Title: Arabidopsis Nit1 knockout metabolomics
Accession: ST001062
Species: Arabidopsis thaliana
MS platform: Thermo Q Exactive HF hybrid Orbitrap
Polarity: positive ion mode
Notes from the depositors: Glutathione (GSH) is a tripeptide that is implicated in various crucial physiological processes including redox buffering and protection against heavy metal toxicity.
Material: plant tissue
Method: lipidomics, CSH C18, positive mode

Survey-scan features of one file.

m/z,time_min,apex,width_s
858.705,7.07,1.6e6,5
131.163,7.09,1.5e6,2
214.106,7.09,5.1e5,27
679.620,7.10,1.3e6,4
750.628,7.10,1.0e6,4
737.623,7.10,7.3e5,3
1024.760,7.10,5.5e5,3
798.641,7.11,4.4e6,6
789.616,7.11,2.5e6,5
803.597,7.11,2.5e6,5
812.693,7.11,7.5e5,3
228.105,7.11,7.3e5,62
746.610,7.12,1.4e6,3
1031.718,7.12,6.1e5,4
615.581,7.14,6.1e5,3
800.730,7.15,4.8e6,4
828.762,7.15,1.9e6,5
697.630,7.15,1.1e6,4
680.704,7.15,8.6e5,3
765.692,7.16,5.2e6,4
300.145,7.16,1.3e6,61
664.589,7.17,5.9e5,3
470.437,7.18,2.8e6,4
845.628,7.18,1.3e6,4
1057.734,7.18,5.8e5,3
214.102,7.20,1.3e6,19
787.601,7.21,5.4e6,4
840.673,7.21,2.5e6,4
666.640,7.21,1.5e6,3
810.678,7.21,1.3e6,3
425.802,7.21,1.2e6,5
448.841,7.21,9.7e5,3
704.617,7.21,8.5e5,3
764.636,7.21,5.1e5,3
765.617,7.22,3.1e6,3
640.625,7.22,1.9e6,3
708.651,7.22,1.2e6,5
852.673,7.22,1.1e6,2
896.674,7.22,9.1e5,3
652.626,7.22,7.0e5,2
690.509,7.22,6.1e5,2
171.149,7.22,5.1e5,65
233.113,7.23,8.0e5,20
909.529,7.23,7.5e5,3
593.277,7.23,6.6e5,3
160.076,7.23,6.2e5,2
304.209,7.25,9.1e5,6
871.086,7.25,7.6e5,4
873.660,7.25,1.3e6,6
218.147,7.27,4.1e6,6
870.565,7.27,1.6e6,4
878.689,7.27,1.5e6,4
903.899,7.27,1.3e6,2
871.106,7.27,1.1e6,6
841.906,7.27,7.6e5,3
812.560,7.27,1.1e6,4
784.549,7.27,9.7e5,8
864.563,7.27,9.5e5,2
856.550,7.27,9.4e5,6
857.552,7.27,8.5e5,5
872.656,7.28,4.7e6,5
864.545,7.29,1.5e6,4
828.692,7.29,1.9e6,4
850.598,7.29,1.7e6,2
872.041,7.29,1.2e6,4
704.617,7.29,1.0e6,4
903.856,7.29,1.0e6,5
978.753,7.29,9.6e5,4
998.745,7.29,6.0e5,2
575.505,7.29,6.0e5,2
841.941,7.29,5.6e5,4
425.802,7.30,1.8e6,4
690.509,7.31,6.4e5,4
747.681,7.32,2.4e6,4
882.645,7.32,1.4e6,3
620.577,7.32,1.3e6,3
868.645,7.32,9.2e5,3
816.724,7.32,6.2e5,3
705.620,7.32,5.5e5,4
413.267,7.32,1.1e6,7
840.645,7.32,8.2e5,3
163.133,7.33,1.9e6,43
898.735,7.34,1.2e6,6
805.685,7.34,9.9e5,4
302.145,7.34,8.0e5,7
798.641,7.34,7.3e5,6
920.717,7.35,6.8e5,4
229.122,7.35,5.5e5,4
214.080,7.36,1.2e6,5
787.601,7.37,3.9e6,6
814.633,7.37,2.8e6,4
595.651,7.37,1.3e6,3
810.679,7.37,1.1e6,4
901.548,7.37,9.3e5,4
721.597,7.37,7.2e5,4
608.542,7.37,6.0e5,4
859.644,7.38,2.3e6,4
765.617,7.38,1.2e6,4
214.074,7.39,5.6e5,3
160.023,7.40,5.7e5,6
